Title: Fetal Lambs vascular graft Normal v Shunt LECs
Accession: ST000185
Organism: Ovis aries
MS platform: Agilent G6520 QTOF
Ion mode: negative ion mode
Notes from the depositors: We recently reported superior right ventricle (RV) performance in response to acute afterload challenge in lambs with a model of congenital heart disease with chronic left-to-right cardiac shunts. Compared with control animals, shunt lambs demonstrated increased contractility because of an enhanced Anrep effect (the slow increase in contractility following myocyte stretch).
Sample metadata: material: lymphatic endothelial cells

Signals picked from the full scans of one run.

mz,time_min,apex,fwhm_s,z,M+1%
546.721,5.81,1.3e3,22,-,-
480.894,5.83,3.7e3,19,-,-
436.857,5.83,3.0e3,36,-,-
572.764,5.83,2.6e3,30,-,-
296.084,5.83,2.0e3,29,-,-
320.943,5.83,1.9e3,11,-,-
250.023,5.83,1.6e3,22,-,-
628.733,5.83,1.6e3,24,-,-
518.811,5.83,1.6e3,7,-,-
372.851,5.85,3.8e3,45,-,-
630.728,5.85,3.3e3,37,-,-
548.720,5.85,2.4e3,43,-,-
690.704,5.85,1.6e3,7,-,-
712.726,5.85,1.5e3,10,-,-
632.727,5.86,2.8e3,42,-,-
432.805,5.86,2.8e3,46,-,-
276.061,5.86,1.8e3,32,-,-
554.750,5.86,1.8e3,14,-,-
558.750,5.86,1.6e3,27,-,-
236.886,5.86,1.6e3,9,-,-
906.511,5.86,1.6e3,7,-,-
408.854,5.86,1.4e3,21,-,-
552.754,5.88,2.2e3,19,-,-
672.680,5.88,1.6e3,7,-,-
852.385,5.88,1.4e3,7,-,-
958.976,5.88,1.3e3,10,-,-
538.852,5.90,2.8e3,19,-,-
526.677,5.90,2.0e3,33,-,-
620.853,5.90,1.7e3,14,-,-
384.879,5.90,1.6e3,14,-,-
262.974,5.90,1.6e3,12,-,-
408.762,5.90,1.5e3,31,-,-
692.688,5.90,1.4e3,19,-,-
842.518,5.90,1.4e3,11,-,-
385.908,5.90,1.4e3,7,-,-
378.894,5.91,2.7e3,8,-,-
634.722,5.91,1.9e3,13,-,-
300.993,5.91,1.9e3,17,-,-
500.795,5.91,1.7e3,23,-,-
276.837,5.91,1.5e3,22,-,-
217.003,5.93,3.5e3,31,-,-
193.000,5.93,3.4e3,8,-,-
734.477,5.93,2.5e3,6,-,-
550.724,5.93,2.4e3,19,-,-
866.007,5.93,2.2e3,48,-,-
854.379,5.93,1.8e3,9,-,-
1140.331,5.93,1.5e3,21,-,-
500.800,5.93,1.4e3,12,-,-
1138.342,5.93,1.3e3,15,-,-
608.685,5.95,3.0e3,33,-,-
492.774,5.95,2.8e3,24,-,-
348.810,5.95,2.3e3,37,-,-
430.809,5.95,1.7e3,37,-,-
342.956,5.95,1.5e3,10,-,-
604.681,5.96,1.5e3,13,-,-
900.516,5.96,1.4e3,24,-,-
610.694,5.98,2.3e3,28,-,-
376.876,5.98,2.2e3,5,-,-
586.633,5.98,2.0e3,35,-,-
1015.993,5.98,1.5e3,13,-,-
1176.241,5.98,1.4e3,14,-,-
412.832,5.98,1.4e3,15,-,-
576.762,5.98,1.3e3,11,-,-
606.681,6.00,2.7e3,41,-,-
618.704,6.00,1.8e3,16,-,-
672.664,6.00,1.7e3,20,-,-
296.840,6.00,1.6e3,33,-,-
674.666,6.00,1.5e3,10,-,-
598.790,6.00,1.4e3,5,-,-
468.718,6.01,3.1e3,31,-,-
179.013,6.01,2.8e3,69,-,-
582.640,6.01,2.1e3,33,-,-
440.842,6.01,1.6e3,34,-,-
500.787,6.01,1.6e3,18,-,-
424.831,6.01,1.5e3,24,-,-
706.995,6.01,1.4e3,19,-,-
414.824,6.01,1.4e3,11,-,-
494.795,6.03,2.5e3,26,-,-
488.768,6.03,2.1e3,40,-,-
383.911,6.03,1.6e3,34,-,-
728.627,6.03,1.5e3,9,-,-
550.636,6.03,1.5e3,25,-,-
997.014,6.03,1.4e3,25,-,-
780.032,6.03,1.3e3,22,-,-
279.059,6.05,3.0e3,26,-,-
786.593,6.05,1.5e3,16,-,-
848.494,6.05,1.4e3,5,-,-
822.452,6.05,1.3e3,10,-,-
350.805,6.06,3.4e3,36,-,-
466.721,6.06,3.2e3,38,-,-
250.834,6.06,2.3e3,39,-,-
278.830,6.06,2.1e3,45,-,-
728.637,6.06,1.9e3,27,-,-
524.680,6.06,1.9e3,34,-,-
730.628,6.06,1.8e3,9,-,-
711.613,6.06,1.5e3,20,-,-
726.628,6.06,1.5e3,21,-,-
249.019,6.08,4.5e3,12,-,-
584.637,6.08,2.6e3,33,-,-
244.964,6.08,2.5e3,51,-,-
260.978,6.08,2.1e3,19,-,-
882.373,6.08,2.1e3,17,-,-
248.838,6.08,2.0e3,34,-,-
276.831,6.08,1.8e3,6,-,-
320.935,6.08,1.7e3,12,-,-
267.071,6.08,1.7e3,20,-,-
820.474,6.08,1.6e3,25,-,-
616.708,6.08,1.6e3,14,-,-
410.761,6.08,1.5e3,11,-,-
764.462,6.08,1.4e3,9,-,-
537.741,6.08,1.4e3,15,-,-
1116.225,6.08,1.3e3,7,-,-
996.010,6.10,4.1e3,57,-,-
301.909,6.11,1.9e3,28,-,-
385.910,6.11,1.8e3,18,-,-
913.333,6.11,1.7e3,13,-,-
130.043,6.11,1.5e3,30,-,-
416.808,6.11,1.4e3,25,-,-
940.335,6.11,1.4e3,8,-,-
382.720,6.13,2.2e3,21,-,-
318.933,6.13,2.0e3,5,-,-
508.627,6.13,1.7e3,16,-,-
1138.335,6.13,1.7e3,14,-,-
556.754,6.13,1.6e3,24,-,-
464.724,6.13,1.5e3,23,-,-
904.514,6.16,2.8e3,31,-,-
910.357,6.16,2.7e3,18,-,-
902.520,6.16,2.2e3,27,-,-
470.713,6.16,1.8e3,13,-,-
535.742,6.16,1.7e3,24,-,-
292.066,6.16,1.6e3,19,-,-
282.252,6.16,1.6e3,42,-,-
846.530,6.16,1.5e3,26,-,-
996.335,6.16,1.4e3,15,-,-
207.979,6.16,1.4e3,21,-,-
1114.226,6.16,1.4e3,11,-,-
1080.374,6.16,1.4e3,15,-,-
827.400,6.16,1.3e3,6,-,-
1010.025,6.18,4.4e3,46,-,-
361.867,6.18,3.9e3,25,-,-
201.029,6.18,3.8e3,29,-,-
330.753,6.18,3.6e3,26,-,-
910.344,6.18,3.2e3,21,-,-
494.804,6.18,2.8e3,9,-,-
352.804,6.18,2.5e3,36,-,-
881.362,6.18,2.4e3,6,-,-
388.712,6.18,2.4e3,21,-,-
1032.247,6.18,2.3e3,18,-,-
883.361,6.18,2.3e3,8,1,81
740.461,6.18,2.1e3,23,-,-
612.709,6.18,2.1e3,4,-,-
120.038,6.18,1.9e3,53,-,-
1085.250,6.18,1.8e3,9,-,-
880.386,6.18,1.8e3,11,-,-
1024.276,6.18,1.6e3,12,-,-
855.380,6.18,1.6e3,15,-,-
136.872,6.18,1.5e3,21,-,-
848.484,6.18,1.3e3,6,-,-
302.988,6.18,1.3e3,8,-,-
1028.262,6.20,3.5e3,20,1,59
968.305,6.20,3.4e3,18,1,67
972.297,6.20,3.2e3,15,-,-
648.537,6.20,2.4e3,16,-,-
554.757,6.20,2.3e3,20,-,-
793.443,6.20,2.2e3,19,-,-
677.516,6.20,2.2e3,8,-,-
267.075,6.20,2.0e3,5,-,-
670.675,6.20,2.0e3,32,-,-
477.785,6.20,1.9e3,20,-,-
254.899,6.20,1.9e3,43,-,-
252.901,6.20,1.7e3,26,-,-
1147.173,6.20,1.7e3,20,-,-
730.615,6.20,1.6e3,13,-,-
272.875,6.20,1.4e3,6,-,-
1112.268,6.20,1.3e3,13,-,-
548.640,6.20,1.3e3,27,-,-
154.880,6.21,4.7e3,30,-,-
790.438,6.21,4.3e3,20,-,-
242.965,6.21,3.8e3,55,-,-
556.599,6.21,3.2e3,24,-,-
853.385,6.21,2.2e3,18,-,-
363.865,6.21,2.1e3,25,-,-
301.912,6.21,2.1e3,22,-,-
248.972,6.21,2.0e3,13,-,-
822.432,6.21,1.9e3,10,-,-
974.293,6.21,1.9e3,10,-,-
276.061,6.21,1.7e3,7,-,-
674.582,6.21,1.6e3,17,-,-
818.477,6.21,1.6e3,27,-,-
763.451,6.21,1.4e3,11,-,-
1136.347,6.21,1.4e3,8,-,-
769.570,6.21,1.3e3,17,-,-
386.714,6.23,4.7e3,24,-,-
96.922,6.23,4.5e3,47,-,-
970.300,6.23,4.2e3,17,-,-
680.503,6.23,3.9e3,20,-,-
966.306,6.23,3.3e3,4,-,-
882.365,6.23,2.5e3,8,-,-
219.107,6.23,2.3e3,35,-,-
303.908,6.23,1.9e3,32,-,-
